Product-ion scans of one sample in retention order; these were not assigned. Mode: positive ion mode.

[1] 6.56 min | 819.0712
87.040 23
99.075 34
101.092 19
108.082 26
115.071 23
117.087 67
137.103 38
157.119 26
166.126 44
175.130 100
204.153 33
233.174 71
262.194 40
291.217 39

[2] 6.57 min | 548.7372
87.039 24
99.077 21
108.082 76
117.087 100
118.091 15
137.102 40
166.124 22
175.130 57
204.153 25
233.171 32
234.176 13
291.219 14
337.106 13
534.490 16

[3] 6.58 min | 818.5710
99.076 31
101.090 25
108.082 74
115.072 34
117.088 60
137.105 36
157.121 22
166.125 58
175.131 91
204.154 37
233.176 100
262.196 37
291.217 54
367.268 29

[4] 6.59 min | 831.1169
117.088 73
175.132 42
186.124 58
215.143 100
233.175 40
244.165 72
273.188 65
302.206 74
331.226 42
389.256 40
447.299 56
505.336 41
563.379 55
829.556 86

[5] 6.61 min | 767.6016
101.075 8
141.121 7
194.991 8
195.149 7
228.201 7
307.245 7
411.363 8
517.709 7
764.178 11
765.228 6
765.448 8
765.538 11
765.611 11
767.597 100

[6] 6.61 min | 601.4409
124.081 4
261.113 4
301.189 4
317.172 26
318.174 6
365.132 8
411.361 100
412.367 30
413.378 4
558.051 5
572.410 5
598.461 5
599.268 5
601.445 77

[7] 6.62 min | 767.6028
117.088 9
176.986 5
196.962 7
206.140 5
365.168 6
601.468 6
747.037 6
764.201 7
764.556 7
764.857 7
765.520 11
765.598 6
765.626 7
767.601 100

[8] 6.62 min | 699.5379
81.070 11
133.965 8
189.029 8
199.164 9
227.189 10
307.258 11
356.131 10
411.366 10
448.274 8
681.621 9
697.463 10
697.502 11
697.562 14
699.535 100

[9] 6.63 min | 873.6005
115.075 8
185.117 8
186.114 8
244.165 12
273.185 8
281.228 8
349.266 8
383.934 8
403.317 10
845.055 9
858.251 8
871.127 8
871.626 25
873.596 100

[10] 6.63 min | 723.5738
117.087 14
186.118 8
195.154 8
374.188 9
551.332 16
552.323 9
607.391 24
608.391 14
663.457 55
664.454 26
685.448 20
720.989 9
721.557 8
723.575 100

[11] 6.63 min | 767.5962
117.089 11
175.129 19
179.002 12
253.836 8
337.107 9
380.154 7
402.419 6
448.297 8
514.385 6
764.516 17
764.846 10
765.531 10
765.588 36
767.598 100

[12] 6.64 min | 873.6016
87.041 6
174.076 7
186.120 8
204.158 7
233.167 8
267.177 6
290.159 6
302.715 7
870.610 7
871.108 10
871.563 10
871.635 14
872.059 7
873.596 100

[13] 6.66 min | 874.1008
99.076 4
175.136 4
233.181 3
389.264 7
621.416 4
679.465 4
870.630 5
870.689 4
871.125 13
871.455 4
871.631 11
872.093 5
872.593 72
874.103 100

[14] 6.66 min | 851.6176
87.038 17
99.076 51
108.082 29
115.071 44
117.085 61
166.128 23
175.131 100
204.152 49
233.172 90
262.197 45
291.224 27
320.239 18
349.257 29
847.635 29

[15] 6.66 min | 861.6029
175.131 34
185.116 27
186.123 44
215.143 51
233.175 24
243.158 29
273.186 44
302.208 22
302.709 22
331.232 28
389.252 22
858.573 100
859.086 57
859.582 25

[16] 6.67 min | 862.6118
101.092 54
117.087 76
175.130 76
185.115 46
186.123 71
215.143 83
233.175 48
273.185 57
302.206 53
563.372 47
679.461 49
858.576 59
859.076 100
859.582 56

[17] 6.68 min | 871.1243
99.073 31
101.092 33
115.073 39
117.086 51
157.121 65
158.124 32
185.117 36
233.173 48
244.165 45
418.289 34
505.335 96
867.071 36
868.640 38
871.121 100

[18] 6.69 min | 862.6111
117.087 60
175.131 63
186.123 57
215.144 59
233.174 46
244.164 54
273.186 100
302.205 60
447.292 56
563.383 45
679.456 49
858.578 64
859.083 100
859.578 68

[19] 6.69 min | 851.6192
101.092 38
108.080 33
115.071 32
117.087 93
137.105 48
157.118 28
166.124 65
175.132 80
195.148 31
204.152 29
233.175 100
262.196 24
291.215 54
483.358 26

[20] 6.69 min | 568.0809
87.037 28
108.081 100
115.072 22
117.086 69
137.104 33
155.103 16
157.116 22
166.125 33
175.130 71
233.170 24
253.187 15
282.282 15
310.310 15
425.313 13

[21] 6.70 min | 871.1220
157.101 23
175.133 20
186.124 48
215.148 19
233.172 17
273.190 16
447.293 76
505.332 31
561.343 18
563.382 35
679.446 23
737.505 22
795.577 37
871.127 100

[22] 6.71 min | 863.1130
117.087 79
175.131 70
186.123 90
215.144 100
233.174 55
244.165 77
273.186 95
302.209 89
447.292 59
563.379 65
621.418 63
737.504 59
859.081 78
859.581 58

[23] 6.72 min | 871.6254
117.094 14
157.102 28
215.144 14
244.167 20
273.190 14
389.247 18
505.332 20
563.381 17
564.381 16
679.458 15
737.513 14
795.546 19
870.118 25
871.627 100

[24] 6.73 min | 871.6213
175.134 43
186.122 40
244.164 28
389.247 31
447.299 31
505.332 43
563.377 81
621.423 56
679.468 47
737.496 60
795.545 49
853.590 35
869.652 39
871.627 100

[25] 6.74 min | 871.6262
99.079 10
117.087 9
157.099 9
175.130 11
215.146 10
273.185 18
447.292 20
505.339 17
563.377 22
621.418 11
737.504 9
795.537 8
863.113 9
871.625 100

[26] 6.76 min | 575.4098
99.076 32
108.081 100
117.088 99
137.104 99
166.127 36
175.133 83
195.146 59
195.803 51
215.150 50
244.169 42
261.144 39
411.358 39
447.301 46
573.448 89

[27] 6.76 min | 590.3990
81.026 10
155.076 15
157.125 7
204.087 8
213.127 13
232.113 11
233.126 11
233.172 9
261.138 9
328.184 8
467.808 8
539.269 9
587.484 9
590.403 100

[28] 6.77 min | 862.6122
117.087 59
175.131 72
186.123 75
215.144 94
233.174 40
244.164 100
273.187 76
302.208 100
331.225 55
447.295 58
505.337 37
563.376 44
621.418 40
679.459 49

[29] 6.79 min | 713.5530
89.056 5
149.094 5
178.076 5
195.179 5
214.156 5
355.292 6
365.155 8
500.371 5
668.991 6
709.572 8
710.577 5
711.408 5
711.582 7
713.556 100

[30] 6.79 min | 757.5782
99.078 8
186.126 6
193.166 5
203.160 5
205.191 6
228.208 5
281.050 6
363.181 5
411.359 6
445.228 11
719.373 5
754.574 6
755.577 11
757.582 100

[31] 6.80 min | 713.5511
179.170 3
213.131 3
223.088 3
227.125 3
245.137 3
247.829 3
284.119 3
337.111 4
417.092 3
601.547 4
682.693 3
711.425 3
711.575 3
713.551 100

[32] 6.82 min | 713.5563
227.182 3
228.200 4
229.119 3
325.238 3
337.104 3
338.106 3
338.165 3
487.830 3
548.954 3
709.602 3
710.627 5
711.506 3
711.577 5
713.554 100

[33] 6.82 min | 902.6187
175.133 15
215.164 12
244.169 9
370.337 10
371.266 10
389.286 12
398.282 11
782.585 9
874.626 12
875.116 10
899.653 15
900.139 22
900.603 12
902.620 100

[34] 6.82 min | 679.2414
337.105 47
338.110 11
365.135 100
366.140 27
677.514 5

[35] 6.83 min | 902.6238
237.129 5
255.233 6
331.206 8
448.293 5
564.498 6
591.541 5
679.455 5
741.518 6
793.519 7
899.635 5
900.140 17
900.627 16
901.111 11
902.620 100

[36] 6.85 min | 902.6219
115.074 3
183.106 2
186.124 3
214.141 2
259.848 2
273.179 2
619.383 3
854.634 2
899.106 3
899.645 3
900.150 4
900.661 3
901.101 4
902.622 100

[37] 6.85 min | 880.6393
87.034 22
99.076 49
101.090 26
108.082 21
115.073 25
117.087 40
137.105 21
166.126 30
175.130 100
217.104 26
233.174 76
262.197 56
291.220 46
320.240 32

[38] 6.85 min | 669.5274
219.110 4
219.166 3
271.259 3
325.202 13
328.208 4
365.133 10
387.251 3
498.236 3
643.571 3
652.625 4
666.544 7
667.487 3
667.538 4
669.532 100

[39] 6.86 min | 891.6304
115.072 31
117.088 32
175.128 40
186.122 39
215.145 32
233.176 34
273.186 100
302.208 43
331.226 41
355.072 27
679.459 30
887.598 71
888.105 78
888.608 52

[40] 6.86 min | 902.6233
157.117 2
175.135 2
215.133 2
267.163 2
447.286 2
506.331 2
561.361 2
738.509 2
795.541 3
825.686 2
899.148 4
900.141 5
900.652 5
902.623 100

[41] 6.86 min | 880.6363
101.092 27
108.083 21
115.071 23
117.086 54
137.099 25
159.135 21
166.127 33
175.131 100
204.154 34
217.104 27
233.175 56
262.194 27
291.215 49
349.271 21

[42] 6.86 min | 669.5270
161.136 2
198.056 2
203.111 2
267.155 3
293.244 2
325.200 9
365.135 10
429.207 2
496.309 2
604.562 2
633.406 3
666.648 3
667.517 3
669.527 100

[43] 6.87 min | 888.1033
99.076 16
157.119 23
175.130 36
244.167 33
272.181 16
360.250 16
387.236 16
389.250 16
563.364 18
621.421 25
679.465 21
737.497 31
853.569 16
888.099 100

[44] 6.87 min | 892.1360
117.088 51
186.123 80
214.135 50
215.144 46
244.165 47
273.187 81
302.204 57
331.226 45
447.299 45
505.338 44
563.374 46
679.457 43
888.100 100
888.604 77

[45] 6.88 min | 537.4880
115.072 9
179.182 7
245.237 9
262.253 24
263.234 13
282.277 11
295.060 10
299.303 12
321.159 7
381.797 13
471.794 16
489.804 24
518.490 24
537.490 100

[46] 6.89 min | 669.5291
123.081 3
181.071 3
281.046 3
281.254 3
282.296 3
311.293 4
325.200 11
365.131 10
366.137 3
644.603 3
652.609 3
666.546 3
667.582 3
669.528 100

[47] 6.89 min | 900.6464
99.076 27
117.091 24
157.120 36
175.131 34
186.123 57
207.146 25
215.142 43
233.176 29
506.340 28
621.417 41
622.432 26
795.542 44
899.130 38
900.650 100

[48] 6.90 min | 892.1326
117.088 63
157.121 53
175.131 68
186.123 80
215.144 89
233.174 59
244.165 92
273.186 96
302.209 71
331.229 49
505.337 54
679.463 51
853.590 49
888.103 100

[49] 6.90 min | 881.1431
99.076 44
108.082 49
115.069 24
117.087 69
137.105 47
157.122 32
166.128 37
175.131 85
204.153 29
233.173 100
291.218 54
349.263 27
378.282 23
425.308 22

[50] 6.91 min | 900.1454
99.075 15
175.130 11
186.120 19
215.141 13
235.159 15
389.257 14
503.324 10
505.330 11
563.383 17
621.422 12
679.458 29
735.490 10
737.504 11
900.141 100

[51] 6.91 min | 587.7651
108.082 53
113.056 16
115.073 39
117.086 100
121.098 16
137.105 63
157.123 27
166.125 18
175.133 90
215.168 15
233.172 78
262.193 19
558.017 32
586.043 85

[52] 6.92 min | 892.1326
117.088 51
157.120 49
175.130 57
186.122 52
215.144 66
233.173 47
244.164 91
273.187 100
302.209 85
331.229 60
447.305 54
621.417 58
679.460 50
888.102 73

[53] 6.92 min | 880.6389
99.075 23
101.092 22
108.081 39
115.071 26
117.087 76
137.104 33
157.120 30
166.127 34
175.131 100
204.154 34
233.173 64
262.197 41
291.214 41
320.235 24

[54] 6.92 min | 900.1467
87.039 14
99.075 21
157.122 13
175.131 13
215.149 15
244.163 23
505.339 15
563.372 24
621.419 17
622.420 22
737.497 22
795.535 21
853.591 15
900.148 100

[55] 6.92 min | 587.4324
99.075 18
101.092 17
108.082 78
115.071 19
117.087 100
118.094 11
137.102 28
157.121 22
166.128 11
175.133 59
195.152 11
233.173 14
425.314 12
558.022 17

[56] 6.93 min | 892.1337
117.087 63
175.130 55
186.122 58
215.144 83
233.172 47
244.165 100
273.187 100
302.208 87
331.228 47
389.268 46
447.295 45
505.336 61
621.420 55
737.501 51

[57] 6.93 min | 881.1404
101.092 28
108.081 43
117.088 71
137.104 44
157.120 54
166.126 26
175.131 100
195.150 26
204.152 23
233.174 82
262.198 30
291.216 47
349.259 18
425.309 22

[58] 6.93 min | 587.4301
87.038 39
99.074 58
108.082 74
115.067 21
117.088 100
118.091 21
137.103 40
157.120 58
166.123 19
175.132 86
176.133 23
233.171 71
291.213 29
558.012 41

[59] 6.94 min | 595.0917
81.026 38
99.078 26
108.083 100
115.071 34
117.087 63
137.109 44
157.119 56
175.130 55
186.126 29
215.149 41
224.176 28
389.245 41
505.338 34
563.373 31

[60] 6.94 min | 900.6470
115.071 21
117.087 19
175.129 29
186.122 19
273.185 27
447.299 24
563.377 37
621.423 24
622.424 21
679.470 29
737.500 23
795.554 33
853.576 18
900.640 100

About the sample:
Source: Homo sapiens
MS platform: maXis
Sample: clinical group: healthy; material: skin
Dataset: DrugMetabolism
Accession: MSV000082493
